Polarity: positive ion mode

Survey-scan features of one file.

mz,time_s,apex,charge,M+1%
158.964,96,1.4e1,-,-
166.079,96,9.4e0,-,-
133.064,96,1.1e1,-,-
139.010,97,3.0e1,-,-
346.123,97,1.5e1,-,-
153.045,97,1.2e1,-,-
228.974,99,2.1e1,-,-
143.043,100,1.3e1,-,-
213.970,100,8.9e0,-,-
102.091,101,1.8e1,-,-
104.110,102,2.0e1,-,-
158.969,102,2.5e1,-,-
229.159,102,2.1e1,-,-
322.092,103,3.5e1,-,-
305.990,103,1.0e1,-,-
147.048,104,1.1e1,-,-
129.031,105,1.3e1,-,-
115.041,105,1.3e1,-,-
127.040,107,1.6e1,-,-
186.968,107,1.2e1,-,-
113.969,108,2.6e1,-,-
148.061,108,2.0e1,-,-
207.051,108,9.1e0,-,-
337.101,108,3.2e1,-,-
129.019,108,1.1e1,-,-
538.137,109,3.2e1,-,-
290.577,109,1.9e1,-,-
391.028,109,1.4e1,-,-
143.042,109,1.1e1,-,-
169.019,109,2.6e1,-,-
158.970,109,2.2e1,-,-
410.073,112,1.3e1,-,-
213.129,112,1.8e1,-,-
205.125,112,1.7e1,-,-
538.128,112,1.3e1,-,-
119.055,113,3.9e1,-,-
615.169,113,3.3e1,-,-
525.205,113,1.3e1,-,-
102.024,113,1.0e1,-,-
166.065,113,5.2e1,-,-
614.167,113,5.1e1,-,-
524.210,113,3.4e1,-,-
213.989,113,2.8e1,-,-
130.052,113,2.6e1,-,-
113.972,114,2.7e1,-,-
152.059,114,1.9e1,-,-
148.065,114,1.9e1,-,-
215.990,114,1.8e1,-,-
219.136,114,4.0e1,-,-
143.125,114,1.2e1,-,-
170.049,115,4.8e1,-,-
115.965,115,9.1e0,-,-
142.056,116,2.3e1,-,-
474.228,116,1.4e1,-,-
130.971,117,1.7e1,-,-
185.994,117,9.1e0,-,-
133.112,118,5.1e1,-,-
260.170,118,4.3e1,-,-
449.224,118,1.2e1,-,-
104.108,118,8.7e0,-,-
241.163,120,5.5e1,-,-
121.072,120,2.2e1,-,-
158.971,120,2.6e1,-,-
141.967,121,4.8e1,-,-
702.140,121,1.8e1,-,-
116.075,122,3.5e1,1,11
193.129,122,9.1e0,-,-
253.125,124,1.3e1,-,-
128.957,124,1.6e1,-,-
136.065,125,9.1e0,-,-
102.096,126,1.7e1,-,-
262.154,126,9.1e0,-,-
130.971,126,2.2e1,-,-
155.011,127,1.8e1,-,-
171.039,128,4.7e1,-,-
230.169,129,1.1e1,-,-
128.954,130,1.9e1,-,-
123.049,130,1.0e1,-,-
145.057,131,1.1e1,-,-
481.105,131,1.9e1,-,-
128.957,132,2.5e1,-,-
102.094,134,1.9e1,-,-
412.067,134,1.0e1,-,-
275.120,135,1.8e1,-,-
179.085,135,1.2e1,-,-
132.104,135,1.1e1,-,-
335.145,136,4.4e1,-,-
489.255,136,2.6e1,-,-
306.043,136,2.0e1,-,-
209.053,136,2.6e1,-,-
193.097,136,1.3e1,-,-
158.967,137,4.4e1,-,-
182.082,137,1.4e1,-,-
130.052,137,8.6e0,-,-
538.132,138,4.4e1,-,-
347.199,138,2.1e1,-,-
490.136,138,1.1e1,-,-
268.116,138,1.2e1,-,-
356.020,139,2.1e1,-,-
141.059,139,8.8e0,-,-
